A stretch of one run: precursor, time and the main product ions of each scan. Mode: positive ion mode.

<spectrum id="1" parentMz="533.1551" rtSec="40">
<mz_array>161.027 182.033 191.040 200.044 261.026 263.059 265.058 272.066 273.068 281.071 321.048 322.052 332.083 344.089 353.091 354.085 362.098 363.094</mz_array>
<intensity_array>0.11 0.16 0.55 0.59 0.15 0.23 0.11 0.39 0.12 0.18 0.27 0.12 0.12 0.22 0.64 0.11 1.00 0.14</intensity_array>
</spectrum>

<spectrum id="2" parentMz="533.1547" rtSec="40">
<mz_array>161.029 182.034 191.039 200.046 201.045 209.053 263.061 272.065 273.065 279.039 281.069 321.047 332.084 344.085 353.094 362.095 363.105 381.074</mz_array>
<intensity_array>0.10 0.21 0.53 0.18 0.10 0.13 0.30 0.45 0.14 0.13 0.20 0.27 0.09 0.15 0.30 1.00 0.11 0.11</intensity_array>
</spectrum>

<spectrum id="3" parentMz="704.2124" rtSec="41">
<mz_array>145.050 163.061 325.112 353.091 362.097 363.098 365.106 366.108</mz_array>
<intensity_array>0.03 0.11 0.04 0.05 0.22 0.03 1.00 0.08</intensity_array>
</spectrum>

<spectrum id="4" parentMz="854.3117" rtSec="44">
<mz_array>96.047 126.055 138.055 139.056 168.065 169.069 186.076 204.088 205.089 206.099 350.146 365.103 366.140 367.143 508.651 511.163 512.183 528.191</mz_array>
<intensity_array>0.07 0.08 0.18 0.07 0.18 0.06 0.33 1.00 0.13 0.06 0.06 0.13 0.29 0.06 0.06 0.77 0.18 0.06</intensity_array>
</spectrum>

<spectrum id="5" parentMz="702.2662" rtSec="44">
<mz_array>85.027 91.038 127.039 145.050 163.061 181.071 191.038 204.084 263.064 272.065 281.071 325.114 343.121 353.094 357.214 362.097 363.097 365.106</mz_array>
<intensity_array>0.06 0.09 0.14 0.24 0.65 0.06 0.08 0.07 0.07 0.13 0.09 0.24 0.10 0.22 0.09 1.00 0.10 0.54</intensity_array>
</spectrum>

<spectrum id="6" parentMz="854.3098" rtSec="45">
<mz_array>52.946 86.867 125.914 126.058 138.055 144.068 168.065 186.078 187.075 204.088 205.091 206.093 365.106 366.141 367.146 511.162 512.188 513.163</mz_array>
<intensity_array>0.05 0.05 0.05 0.12 0.33 0.11 0.16 0.21 0.09 1.00 0.06 0.04 0.12 0.33 0.05 0.93 0.16 0.11</intensity_array>
</spectrum>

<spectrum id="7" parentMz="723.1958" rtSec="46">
<mz_array>163.058 182.996 204.084 253.079 261.031 281.081 321.049 362.107 365.104 368.174 381.081 381.138 382.085 383.078 385.126 431.029 483.099 675.052</mz_array>
<intensity_array>0.06 0.04 0.04 0.04 0.05 0.04 0.04 0.05 0.09 0.06 1.00 0.04 0.17 0.14 0.05 0.06 0.10 0.05</intensity_array>
</spectrum>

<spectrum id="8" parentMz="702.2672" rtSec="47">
<mz_array>145.049 146.052 163.060 200.043 263.062 272.068 281.073 302.065 321.049 322.055 325.113 344.089 353.094 357.214 362.098 363.096 365.106 366.115</mz_array>
<intensity_array>0.22 0.06 0.55 0.04 0.04 0.16 0.05 0.06 0.07 0.04 0.17 0.05 0.16 0.04 1.00 0.06 0.38 0.04</intensity_array>
</spectrum>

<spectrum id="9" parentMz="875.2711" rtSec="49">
<mz_array>186.093 204.088 263.057 272.068 279.054 281.067 353.093 362.097 363.096 364.091 366.139 531.836 533.154 533.657 534.077 534.146 556.158 557.720</mz_array>
<intensity_array>0.03 0.05 0.03 0.03 0.04 0.06 0.06 1.00 0.11 0.06 0.04 0.04 0.13 0.04 0.04 0.05 0.04 0.04</intensity_array>
</spectrum>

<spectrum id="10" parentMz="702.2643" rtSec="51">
<mz_array>127.033 145.051 163.060 164.065 181.069 191.044 200.045 263.062 272.067 281.066 325.114 343.118 353.091 354.102 362.024 362.097 363.102 365.106</mz_array>
<intensity_array>0.06 0.12 0.35 0.05 0.03 0.05 0.06 0.07 0.15 0.08 0.08 0.04 0.13 0.04 0.03 1.00 0.08 0.35</intensity_array>
</spectrum>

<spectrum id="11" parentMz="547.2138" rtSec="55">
<mz_array>85.028 118.085 133.094 144.051 144.082 146.061 159.093 159.811 175.989 188.071 189.074 205.098 206.101 219.127 235.127 261.024 270.062 353.093</mz_array>
<intensity_array>0.03 0.03 0.03 0.02 0.02 0.10 0.06 0.03 0.02 1.00 0.20 0.24 0.04 0.03 0.04 0.05 0.02 0.02</intensity_array>
</spectrum>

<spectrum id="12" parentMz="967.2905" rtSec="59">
<mz_array>168.060 186.082 305.086 309.903 340.019 365.105 366.116 366.182 448.066 495.965 539.164 542.553 603.194 625.179 626.180 627.173 629.207 922.027</mz_array>
<intensity_array>0.09 0.07 0.10 0.07 0.06 1.00 0.13 0.09 0.06 0.08 0.07 0.08 0.08 0.98 0.30 0.13 0.07 0.07</intensity_array>
</spectrum>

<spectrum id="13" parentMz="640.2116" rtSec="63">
<mz_array>136.063 182.047 186.074 201.006 203.099 216.010 261.050 273.060 276.997 279.041 291.039 298.097 299.101 362.092 362.944 365.106 435.062 592.959</mz_array>
<intensity_array>1.00 0.07 0.08 0.08 0.10 0.11 0.08 0.10 0.07 0.07 0.09 0.20 0.31 0.08 0.08 0.12 0.08 0.08</intensity_array>
</spectrum>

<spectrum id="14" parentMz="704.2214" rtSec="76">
<mz_array>85.033 127.039 163.061 186.078 191.053 204.083 261.026 270.036 272.067 279.040 295.017 326.124 362.097 363.099 364.087 365.105 366.111 475.653</mz_array>
<intensity_array>0.04 0.03 0.10 0.06 0.04 0.08 0.05 0.03 0.06 0.05 0.03 0.04 0.11 0.04 0.03 1.00 0.15 0.03</intensity_array>
</spectrum>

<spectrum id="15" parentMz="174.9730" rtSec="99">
<mz_array>45.967 84.956 90.902 116.931 123.007 129.950 131.929 133.927 138.950 140.961 148.087 156.964 163.962 170.964 174.973</mz_array>
<intensity_array>0.18 0.16 0.15 0.05 0.17 0.11 0.18 0.12 0.15 0.11 0.16 0.56 0.14 0.12 1.00</intensity_array>
</spectrum>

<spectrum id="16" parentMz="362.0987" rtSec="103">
<mz_array>85.028 97.030 99.043 101.007 109.029 119.018 149.024 161.013 170.037 182.034 182.992 191.040 200.042 201.011 219.016 226.044 261.023 279.038</mz_array>
<intensity_array>0.39 0.38 0.36 0.39 0.36 0.42 0.37 0.36 0.96 0.37 0.49 0.57 0.82 0.83 0.42 0.40 0.62 1.00</intensity_array>
</spectrum>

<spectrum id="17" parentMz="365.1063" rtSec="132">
<mz_array>126.976 139.094 159.000 182.969 184.033 185.048 187.011 192.041 201.014 206.968 243.994 248.947 261.026 276.933 305.095 319.993 353.082 365.105</mz_array>
<intensity_array>0.09 0.07 0.07 0.07 0.07 0.07 0.09 0.08 0.07 0.08 0.08 0.09 0.07 0.07 0.11 0.08 0.09 1.00</intensity_array>
</spectrum>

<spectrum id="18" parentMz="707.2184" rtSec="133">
<mz_array>149.132 186.083 196.962 200.045 234.996 314.939 319.069 362.105 365.107 366.163 367.114 367.153 378.975 473.449 489.888 522.339 544.727 549.815</mz_array>
<intensity_array>0.10 0.11 0.10 0.13 0.10 0.09 0.10 0.10 1.00 0.09 0.11 0.09 0.10 0.09 0.12 0.10 0.13 0.10</intensity_array>
</spectrum>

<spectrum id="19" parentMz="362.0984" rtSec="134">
<mz_array>97.027 127.042 136.011 138.026 144.030 161.030 173.026 182.033 189.083 191.041 192.038 201.007 259.168 269.034 281.061 283.051 319.194 347.086</mz_array>
<intensity_array>0.51 0.67 0.59 0.64 0.53 0.59 0.59 0.77 0.56 0.90 0.53 1.00 0.55 0.56 0.58 0.66 0.56 0.62</intensity_array>
</spectrum>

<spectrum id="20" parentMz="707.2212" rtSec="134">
<mz_array>138.057 177.003 191.031 261.021 362.089 365.106 366.112 367.119 428.301 444.379 448.268 462.906 485.896 518.842 522.925 585.879 590.194 605.304</mz_array>
<intensity_array>0.09 0.09 0.08 0.08 0.08 1.00 0.09 0.14 0.08 0.10 0.08 0.09 0.10 0.11 0.08 0.09 0.08 0.09</intensity_array>
</spectrum>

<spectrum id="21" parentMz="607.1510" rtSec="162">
<mz_array>113.082 124.089 124.109 146.069 165.010 225.960 279.095 301.073 302.079 303.078 326.670 329.071 404.211 411.865 427.445 433.127 443.252 466.377</mz_array>
<intensity_array>0.04 0.05 0.05 0.05 0.05 0.05 0.06 1.00 0.14 0.06 0.05 0.12 0.05 0.05 0.05 0.04 0.05 0.04</intensity_array>
</spectrum>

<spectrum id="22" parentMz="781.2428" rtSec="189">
<mz_array>101.059 156.011 156.076 286.097 311.081 312.083 318.065 336.074 353.093 354.093 437.113 455.114 473.133 474.139 475.135 635.187 636.190 781.244</mz_array>
<intensity_array>0.07 0.12 0.14 0.05 0.84 0.17 0.12 0.07 0.41 0.09 0.06 0.08 1.00 0.29 0.06 0.31 0.14 0.10</intensity_array>
</spectrum>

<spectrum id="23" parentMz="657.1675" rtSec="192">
<mz_array>116.073 136.086 170.993 197.166 278.862 279.040 305.089 305.128 306.091 353.092 375.076 376.081 388.947 409.048 449.780 522.789 555.175 657.169</mz_array>
<intensity_array>0.30 0.16 0.16 0.15 0.14 0.19 0.93 0.15 0.20 0.24 0.43 0.21 0.15 0.17 0.14 0.16 0.16 1.00</intensity_array>
</spectrum>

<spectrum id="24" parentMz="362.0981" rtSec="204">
<mz_array>91.041 106.005 110.098 133.990 140.023 145.046 156.012 170.998 173.029 182.031 182.994 191.036 197.143 204.069 213.012 227.061 263.055 298.356</mz_array>
<intensity_array>0.64 0.43 0.44 0.44 0.42 0.56 0.50 0.44 0.43 1.00 0.49 0.46 0.44 0.50 0.45 0.44 0.48 0.52</intensity_array>
</spectrum>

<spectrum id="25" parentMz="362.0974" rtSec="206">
<mz_array>84.081 85.028 91.039 123.119 127.039 182.038 198.096 200.049 203.051 207.122 212.131 263.060 272.071 279.041 284.072 320.054 321.045 347.097</mz_array>
<intensity_array>0.52 0.67 0.63 0.56 0.68 0.54 0.53 1.00 0.56 0.53 0.55 0.78 0.51 0.86 0.53 0.53 0.59 0.82</intensity_array>
</spectrum>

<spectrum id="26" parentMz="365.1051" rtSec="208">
<mz_array>84.080 107.051 128.991 129.073 131.013 145.017 152.021 153.029 183.041 191.040 193.051 204.971 238.028 242.815 261.034 322.248 347.095 365.107</mz_array>
<intensity_array>0.08 0.07 0.08 0.08 0.07 0.07 0.08 0.08 0.07 0.07 0.08 0.07 0.07 0.06 0.11 0.06 0.11 1.00</intensity_array>
</spectrum>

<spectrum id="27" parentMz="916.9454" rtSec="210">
<mz_array>118.077 143.127 150.931 200.113 241.085 290.148 357.177 365.106 374.961 482.240 513.769 536.569 610.259 672.998 696.683 747.401 769.110 892.433</mz_array>
<intensity_array>0.67 0.68 0.79 0.66 0.78 0.66 0.69 1.00 0.79 0.62 0.96 0.71 0.70 0.62 0.65 0.64 0.92 0.64</intensity_array>
</spectrum>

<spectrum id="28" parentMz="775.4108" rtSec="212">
<mz_array>110.072 136.076 169.131 183.149 211.148 230.115 252.108 280.166 332.181 408.221 420.727 427.713 476.241 511.794 578.268 640.825 691.354 763.408</mz_array>
<intensity_array>0.39 0.52 0.47 1.00 0.45 0.50 0.40 0.49 0.39 0.39 0.34 0.47 0.34 0.38 0.35 0.34 0.47 0.52</intensity_array>
</spectrum>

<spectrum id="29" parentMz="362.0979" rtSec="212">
<mz_array>85.024 93.074 97.031 98.978 117.074 143.002 145.049 159.116 162.101 170.035 170.996 177.012 182.041 182.155 191.041 200.042 219.010 261.025</mz_array>
<intensity_array>0.25 0.27 0.25 0.31 0.26 0.24 0.37 0.94 0.28 0.25 0.37 0.26 0.30 0.25 1.00 0.46 0.43 0.42</intensity_array>
</spectrum>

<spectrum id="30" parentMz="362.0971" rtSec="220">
<mz_array>96.049 97.031 98.976 110.976 120.016 127.038 132.991 146.026 182.037 184.140 191.043 200.046 229.075 240.908 261.030 263.057 279.040 347.091</mz_array>
<intensity_array>0.40 0.62 0.40 0.58 0.37 0.39 0.38 0.37 0.36 0.40 0.82 1.00 0.43 0.35 0.73 0.60 0.78 0.59</intensity_array>
</spectrum>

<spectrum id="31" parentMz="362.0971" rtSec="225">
<mz_array>128.027 152.025 158.997 164.023 167.026 171.001 182.035 189.840 191.039 200.046 202.106 203.054 219.021 247.082 261.030 263.063 272.063 347.098</mz_array>
<intensity_array>0.33 0.35 0.65 0.35 0.34 0.41 1.00 0.40 0.84 0.78 0.34 0.40 0.81 0.32 0.51 0.51 0.42 0.60</intensity_array>
</spectrum>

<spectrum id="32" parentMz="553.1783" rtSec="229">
<mz_array>86.104 170.997 185.014 200.063 201.006 229.077 241.075 247.083 261.032 279.041 288.993 296.929 375.288 383.172 390.949 433.144 483.013 494.285</mz_array>
<intensity_array>0.19 0.22 0.25 0.21 0.19 0.28 0.18 0.27 0.80 1.00 0.18 0.17 0.22 0.27 0.21 0.44 0.21 0.17</intensity_array>
</spectrum>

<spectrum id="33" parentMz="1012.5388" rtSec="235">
<mz_array>110.071 132.076 169.134 197.128 243.108 252.116 312.081 333.064 365.101 372.153 426.235 485.235 522.795 577.810 615.359 687.391 735.404 764.405</mz_array>
<intensity_array>0.47 0.53 0.36 0.43 1.00 0.41 0.32 0.37 0.30 0.49 0.58 0.82 0.41 0.36 0.37 0.40 0.59 0.31</intensity_array>
</spectrum>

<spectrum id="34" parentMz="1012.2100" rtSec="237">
<mz_array>226.078 227.172 243.106 258.107 311.081 311.115 312.081 333.062 346.075 372.151 473.284 485.232 552.121 645.337 735.402 740.367 741.366 825.425</mz_array>
<intensity_array>0.27 0.22 0.67 0.31 1.00 0.21 0.24 0.29 0.22 0.57 0.21 0.31 0.22 0.22 0.30 0.22 0.21 0.22</intensity_array>
</spectrum>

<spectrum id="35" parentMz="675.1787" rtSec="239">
<mz_array>120.086 156.017 218.026 267.898 311.080 333.063 355.732 364.940 365.108 365.197 366.111 367.209 368.215 385.042 427.413 444.057 557.003 571.099</mz_array>
<intensity_array>0.03 0.02 0.03 0.02 0.06 0.15 0.02 0.02 1.00 0.03 0.16 0.07 0.03 0.04 0.02 0.02 0.03 0.04</intensity_array>
</spectrum>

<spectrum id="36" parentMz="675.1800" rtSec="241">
<mz_array>216.976 218.775 226.124 257.061 276.994 279.054 305.079 333.063 334.059 353.105 365.107 366.111 367.210 368.219 384.299 413.096 442.893 622.812</mz_array>
<intensity_array>0.03 0.04 0.05 0.03 0.07 0.04 0.05 0.15 0.04 0.04 1.00 0.19 0.13 0.06 0.04 0.04 0.04 0.04</intensity_array>
</spectrum>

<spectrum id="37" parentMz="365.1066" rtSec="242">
<mz_array>50.953 110.974 123.083 126.057 148.022 162.991 170.036 201.003 212.957 261.028 279.041 288.077 305.088 306.094 307.163 334.384 347.094 365.107</mz_array>
<intensity_array>0.05 0.05 0.05 0.05 0.05 0.05 0.06 0.06 0.05 0.14 0.06 0.05 0.06 0.05 0.05 0.05 0.07 1.00</intensity_array>
</spectrum>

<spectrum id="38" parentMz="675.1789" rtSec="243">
<mz_array>120.084 129.101 157.094 201.048 254.120 263.060 321.051 333.063 349.023 355.075 362.103 365.106 365.161 365.190 366.110 367.110 367.210 410.475</mz_array>
<intensity_array>0.07 0.07 0.06 0.04 0.05 0.05 0.05 0.17 0.05 0.05 0.07 1.00 0.09 0.06 0.21 0.08 0.20 0.05</intensity_array>
</spectrum>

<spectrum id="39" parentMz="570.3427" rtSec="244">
<mz_array>104.108 125.003 141.091 155.018 170.998 184.075 185.075 202.110 229.141 263.065 265.020 277.011 278.869 279.040 284.186 333.060 365.108 395.487</mz_array>
<intensity_array>0.09 0.08 0.09 0.09 0.09 1.00 0.14 0.11 0.12 0.08 0.09 0.09 0.09 0.09 0.11 0.09 0.10 0.08</intensity_array>
</spectrum>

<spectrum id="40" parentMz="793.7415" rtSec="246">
<mz_array>101.071 183.150 185.055 185.093 197.129 203.068 211.147 213.088 214.091 231.067 284.125 339.203 443.141 514.179 515.185 763.924 764.429 764.929</mz_array>
<intensity_array>0.27 0.65 0.20 0.29 0.21 0.26 0.35 1.00 0.22 0.21 0.56 0.54 0.28 0.41 0.23 0.58 0.41 0.33</intensity_array>
</spectrum>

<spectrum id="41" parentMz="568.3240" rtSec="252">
<mz_array>105.116 112.072 124.998 148.078 156.007 166.061 173.021 181.070 184.074 185.079 288.053 291.089 295.035 395.957 398.129 406.794 428.906 536.242</mz_array>
<intensity_array>0.10 0.11 0.09 0.09 0.11 0.09 0.13 0.09 1.00 0.12 0.09 0.29 0.09 0.09 0.11 0.09 0.09 0.09</intensity_array>
</spectrum>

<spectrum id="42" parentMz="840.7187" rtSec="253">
<mz_array>132.076 169.135 183.148 205.117 206.128 211.146 226.081 228.140 243.108 280.164 341.223 365.110 470.272 485.246 513.800 598.315 661.838 729.393</mz_array>
<intensity_array>0.31 0.31 1.00 0.47 0.28 0.33 0.26 0.24 0.28 0.43 0.32 0.29 0.24 0.25 0.28 0.27 0.24 0.31</intensity_array>
</spectrum>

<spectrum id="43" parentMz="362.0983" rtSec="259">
<mz_array>97.030 109.026 127.044 153.034 166.023 170.993 182.033 185.015 189.007 191.039 193.043 200.041 201.008 213.008 219.019 245.063 261.027 347.091</mz_array>
<intensity_array>0.60 0.35 0.39 0.41 0.26 0.43 0.76 0.44 0.32 1.00 0.28 0.52 0.44 0.29 0.33 0.30 0.39 0.28</intensity_array>
</spectrum>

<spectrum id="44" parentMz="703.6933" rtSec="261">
<mz_array>127.037 127.077 129.099 140.044 159.091 163.061 186.075 191.045 198.130 261.037 281.053 312.199 325.107 347.092 362.097 365.105 366.101 574.358</mz_array>
<intensity_array>0.05 0.03 0.03 0.03 0.03 0.07 0.04 0.03 0.04 0.03 0.03 0.03 0.04 0.05 0.11 1.00 0.10 0.03</intensity_array>
</spectrum>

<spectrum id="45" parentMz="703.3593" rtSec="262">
<mz_array>163.060 204.095 284.117 294.962 306.995 325.120 341.138 351.757 362.098 365.106 366.139 369.186 405.967 407.740 427.005 436.261 464.117 511.738</mz_array>
<intensity_array>0.14 0.06 0.05 0.05 0.05 0.10 0.05 0.05 0.29 1.00 0.05 0.05 0.05 0.05 0.05 0.05 0.06 0.05</intensity_array>
</spectrum>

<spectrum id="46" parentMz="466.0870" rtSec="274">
<mz_array>136.039 154.060 155.069 156.011 156.077 182.080 217.119 243.088 245.104 246.110 247.057 261.068 277.063 310.075 311.013 322.128 355.091 466.087</mz_array>
<intensity_array>0.19 0.51 1.00 1.00 0.72 0.24 0.20 0.47 0.20 0.24 0.32 0.25 0.19 0.56 0.36 0.39 0.18 0.71</intensity_array>
</spectrum>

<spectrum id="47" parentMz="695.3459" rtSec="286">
<mz_array>102.069 108.051 347.162 351.213 353.227 354.081 354.232 362.103 363.181 365.105 365.187 366.111 367.103 369.196 396.159 426.973 526.929 590.281</mz_array>
<intensity_array>0.05 0.08 0.06 0.06 0.12 0.07 0.07 0.07 0.10 1.00 0.06 0.13 0.07 0.05 0.05 0.05 0.05 0.05</intensity_array>
</spectrum>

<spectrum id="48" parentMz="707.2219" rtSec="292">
<mz_array>86.097 123.080 126.062 138.054 144.068 186.077 204.086 215.104 276.170 313.128 365.103 366.110 377.205 429.981 470.064 497.232 553.943 636.825</mz_array>
<intensity_array>0.08 0.08 0.09 0.12 0.08 0.08 0.11 0.08 0.09 0.08 1.00 0.13 0.08 0.08 0.11 0.08 0.09 0.08</intensity_array>
</spectrum>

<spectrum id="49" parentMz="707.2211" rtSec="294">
<mz_array>82.064 86.098 105.116 129.100 193.045 245.072 295.011 341.697 362.089 365.107 366.111 370.268 385.184 426.768 514.599 542.748 549.955 568.256</mz_array>
<intensity_array>0.12 0.11 0.13 0.18 0.12 0.16 0.11 0.11 0.11 1.00 0.19 0.11 0.11 0.11 0.11 0.12 0.11 0.11</intensity_array>
</spectrum>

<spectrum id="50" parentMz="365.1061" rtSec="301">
<mz_array>100.893 119.092 146.067 148.095 148.124 151.044 157.029 172.966 185.047 193.122 203.051 233.152 236.981 303.221 325.206 334.896 347.093 365.104</mz_array>
<intensity_array>0.15 0.13 0.14 0.12 0.12 0.13 0.13 0.14 0.13 0.11 0.11 0.11 0.13 0.16 0.12 0.12 0.16 1.00</intensity_array>
</spectrum>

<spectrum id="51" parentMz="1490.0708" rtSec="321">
<mz_array>185.094 217.135 226.120 245.128 286.137 323.171 327.165 339.197 356.189 371.226 381.213 436.253 437.259 452.283 788.397 887.463 888.474 1447.540</mz_array>
<intensity_array>0.32 0.34 0.87 0.32 0.32 0.45 0.54 0.30 0.39 0.36 0.42 1.00 0.33 0.31 0.33 0.34 0.37 0.38</intensity_array>
</spectrum>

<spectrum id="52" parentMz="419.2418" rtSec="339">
<mz_array>84.079 107.050 123.117 146.050 151.154 165.020 181.051 187.055 224.171 236.788 245.048 326.186 351.065 361.874 375.195 382.354 390.050 419.241</mz_array>
<intensity_array>0.10 0.09 0.09 0.09 0.09 0.10 0.08 0.09 0.09 0.13 0.08 0.08 0.09 0.09 0.10 0.11 0.09 1.00</intensity_array>
</spectrum>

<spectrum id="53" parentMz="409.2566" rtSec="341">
<mz_array>78.916 122.954 123.077 139.995 143.091 144.952 158.014 173.136 179.034 183.060 199.152 273.135 319.282 347.116 352.182 367.149 380.160 409.254</mz_array>
<intensity_array>0.10 0.08 0.13 0.10 0.08 0.08 0.09 0.08 0.08 0.09 0.10 0.08 0.09 0.09 0.10 0.09 0.08 1.00</intensity_array>
</spectrum>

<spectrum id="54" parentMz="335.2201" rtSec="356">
<mz_array>82.983 93.072 107.084 108.086 109.099 117.070 136.118 152.150 161.101 177.130 180.111 191.106 201.160 223.100 255.167 277.290 295.248 335.219</mz_array>
<intensity_array>0.12 0.11 0.10 0.10 0.10 0.10 0.11 0.12 0.13 0.17 0.10 0.12 0.10 0.10 0.10 0.12 0.18 1.00</intensity_array>
</spectrum>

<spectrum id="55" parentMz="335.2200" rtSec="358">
<mz_array>81.071 103.056 109.061 109.099 110.058 119.087 129.068 141.075 157.111 177.127 191.947 217.099 225.115 285.957 294.243 295.253 331.217 335.221</mz_array>
<intensity_array>0.13 0.11 0.14 0.13 0.12 0.14 0.12 0.12 0.11 0.11 0.11 0.12 0.10 0.10 0.13 0.16 0.11 1.00</intensity_array>
</spectrum>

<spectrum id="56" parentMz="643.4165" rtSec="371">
<mz_array>95.040 169.139 277.215 288.022 293.215 302.231 331.188 333.204 334.206 335.219 336.224 337.109 337.228 461.197</mz_array>
<intensity_array>0.02 0.02 0.02 0.02 0.02 0.02 0.06 1.00 0.33 0.22 0.05 0.02 0.04 0.02</intensity_array>
</spectrum>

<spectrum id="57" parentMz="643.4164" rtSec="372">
<mz_array>68.001 79.052 145.012 206.108 293.211 294.211 301.012 331.189 333.144 333.204 334.070 334.209 335.219 336.224 337.233 355.188 359.233 566.363</mz_array>
<intensity_array>0.03 0.04 0.04 0.04 0.05 0.04 0.04 0.09 0.04 1.00 0.04 0.17 0.28 0.08 0.04 0.04 0.05 0.04</intensity_array>
</spectrum>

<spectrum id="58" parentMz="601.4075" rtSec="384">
<mz_array>112.040 119.103 153.096 191.141 270.183 287.078 289.180 290.181 291.194 292.196 296.056 331.186 332.189 333.205 334.207 348.158 385.196 502.325</mz_array>
<intensity_array>0.03 0.03 0.04 0.03 0.03 0.03 0.06 0.05 1.00 0.20 0.03 0.05 0.03 0.61 0.12 0.03 0.03 0.03</intensity_array>
</spectrum>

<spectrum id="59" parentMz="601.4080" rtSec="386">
<mz_array>77.036 85.044 117.001 181.905 215.109 219.172 280.827 291.193 292.200 293.108 293.211 294.208 315.191 333.203 334.207 335.215 349.170 367.176</mz_array>
<intensity_array>0.03 0.03 0.03 0.03 0.03 0.04 0.03 0.39 0.08 0.03 0.06 0.04 0.03 1.00 0.18 0.04 0.03 0.04</intensity_array>
</spectrum>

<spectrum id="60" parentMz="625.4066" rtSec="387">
<mz_array>315.195 316.196 333.204 334.207 335.212 367.181 368.181 477.989 540.000 558.010 622.029 623.029</mz_array>
<intensity_array>0.26 0.07 1.00 0.24 0.05 0.05 0.03 0.02 0.04 0.02 0.25 0.13</intensity_array>
</spectrum>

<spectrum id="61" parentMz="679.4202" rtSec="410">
<mz_array>144.995 179.791 263.198 313.182 314.186 315.178 317.207 318.207 349.146 363.187 365.137 365.211 367.159 383.222 385.203 386.206 387.205 387.253</mz_array>
<intensity_array>0.09 0.04 0.06 0.56 0.09 0.04 0.12 0.06 0.11 0.05 0.04 0.04 0.10 0.04 1.00 0.14 0.08 0.04</intensity_array>
</spectrum>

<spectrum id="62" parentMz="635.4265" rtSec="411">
<mz_array>133.101 277.220 317.144 317.209 318.212 339.192 340.191 341.209 342.212 343.216</mz_array>
<intensity_array>0.03 0.04 0.02 0.50 0.18 0.28 0.07 1.00 0.23 0.04</intensity_array>
</spectrum>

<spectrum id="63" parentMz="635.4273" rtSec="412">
<mz_array>120.081 167.034 182.176 261.140 317.209 318.212 319.190 319.218 337.119 339.190 340.194 341.210 341.285 342.213 343.210 344.206 460.182 633.321</mz_array>
<intensity_array>0.03 0.03 0.02 0.02 0.65 0.12 0.02 0.04 0.02 0.25 0.08 1.00 0.02 0.20 0.10 0.02 0.03 0.03</intensity_array>
</spectrum>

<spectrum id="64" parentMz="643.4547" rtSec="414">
<mz_array>113.065 241.198 259.063 261.092 317.207 318.209 333.210 349.148 349.236 350.150 350.237 351.153 351.194 351.250 367.161 368.156 371.171 561.417</mz_array>
<intensity_array>0.12 0.10 0.10 0.11 0.57 0.25 0.10 0.11 1.00 0.15 0.43 0.16 0.10 0.11 0.18 0.13 0.13 0.19</intensity_array>
</spectrum>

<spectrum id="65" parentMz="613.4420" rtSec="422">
<mz_array>121.068 159.912 173.092 211.118 253.110 316.192 317.209 318.215 318.270 319.224 319.349 320.227 320.979 333.217 341.202 409.082 437.121 439.235</mz_array>
<intensity_array>0.04 0.05 0.04 0.04 0.05 0.04 0.79 0.25 0.06 1.00 0.06 0.27 0.04 0.08 0.05 0.04 0.05 0.05</intensity_array>
</spectrum>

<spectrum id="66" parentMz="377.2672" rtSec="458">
<mz_array>79.063 95.089 109.103 128.065 131.087 135.115 145.100 147.114 157.111 158.100 175.114 185.134 189.166 202.154 203.179 269.225 337.200 377.266</mz_array>
<intensity_array>0.09 0.10 0.07 0.07 0.08 0.11 0.08 0.12 0.07 0.08 0.11 0.14 0.14 0.08 0.11 0.11 0.11 1.00</intensity_array>
</spectrum>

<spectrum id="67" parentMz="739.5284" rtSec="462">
<mz_array>102.041 123.117 167.105 189.129 217.110 271.089 327.098 337.257 378.274 459.289 459.337 476.289 477.006 477.301 477.406 478.240 737.409 739.528</mz_array>
<intensity_array>0.04 0.04 0.03 0.04 0.03 0.03 0.04 0.03 0.03 0.04 0.04 0.03 0.03 0.05 0.04 0.03 0.03 1.00</intensity_array>
</spectrum>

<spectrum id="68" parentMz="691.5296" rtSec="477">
<mz_array>157.067 239.238 313.273 314.278 329.177 335.256 378.266 379.265 380.268 403.217 413.307 414.312 435.291 452.302 453.298 454.301 691.529</mz_array>
<intensity_array>0.01 0.01 0.02 0.01 0.01 0.01 0.01 0.03 0.01 0.01 0.01 0.01 0.01 0.01 0.03 0.01 1.00</intensity_array>
</spectrum>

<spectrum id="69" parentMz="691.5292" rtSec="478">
<mz_array>157.067 239.235 313.274 314.278 347.187 358.246 378.264 379.261 403.215 415.314 452.303 453.299 454.307 691.530</mz_array>
<intensity_array>0.01 0.01 0.01 0.01 0.01 0.01 0.01 0.03 0.02 0.01 0.01 0.04 0.01 1.00</intensity_array>
</spectrum>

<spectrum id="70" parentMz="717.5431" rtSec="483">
<mz_array>91.056 107.047 184.077 195.099 197.026 212.988 229.163 284.188 353.267 361.268 361.979 379.277 402.239 435.297 714.504 715.445 715.502 717.542</mz_array>
<intensity_array>0.08 0.08 0.09 0.08 0.08 0.07 0.07 0.08 0.07 0.10 0.08 0.09 0.08 0.18 0.09 0.07 0.11 1.00</intensity_array>
</spectrum>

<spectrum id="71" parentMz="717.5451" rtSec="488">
<mz_array>101.040 157.065 184.073 244.158 265.254 315.291 361.270 379.266 385.183 386.178 405.276 413.310 453.301 478.314 699.540 715.205 715.547 717.545</mz_array>
<intensity_array>0.01 0.01 0.01 0.01 0.02 0.01 0.01 0.01 0.02 0.01 0.02 0.01 0.02 0.01 0.01 0.01 0.01 1.00</intensity_array>
</spectrum>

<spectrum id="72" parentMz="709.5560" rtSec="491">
<mz_array>157.067 351.213 353.266 354.267 355.268 367.283 376.783 379.282 380.285 381.285 413.306 438.316 439.317 577.535 676.565 677.556 706.541 707.554</mz_array>
<intensity_array>0.04 0.04 0.57 0.12 0.04 0.06 0.04 1.00 0.28 0.05 0.05 0.04 0.08 0.03 0.05 0.04 0.04 0.04</intensity_array>
</spectrum>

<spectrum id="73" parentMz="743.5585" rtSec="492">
<mz_array>96.088 117.096 124.105 135.041 177.111 203.102 249.081 259.075 404.284 405.280 461.305 479.316 480.332 552.521 601.582 661.106 726.076 743.559</mz_array>
<intensity_array>0.03 0.03 0.04 0.03 0.03 0.03 0.03 0.04 0.04 0.08 0.05 0.05 0.05 0.03 0.03 0.03 0.03 1.00</intensity_array>
</spectrum>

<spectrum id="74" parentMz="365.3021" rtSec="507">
<mz_array>106.035 109.103 121.063 136.062 159.121 163.024 165.176 185.042 203.097 247.196 251.131 265.226 284.034 284.279 305.086 347.095 350.223 365.305</mz_array>
<intensity_array>0.64 0.74 0.56 0.62 0.57 0.57 0.77 1.00 0.66 0.57 0.56 0.86 0.66 0.56 0.56 0.78 0.59 0.60</intensity_array>
</spectrum>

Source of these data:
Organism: Homo sapiens
MS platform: maXis
Extract: 80% methanol
Method: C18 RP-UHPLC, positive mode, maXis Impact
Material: breast milk
Project: Breast Milk metabolomics - Solvent Screen - take 2
MassIVE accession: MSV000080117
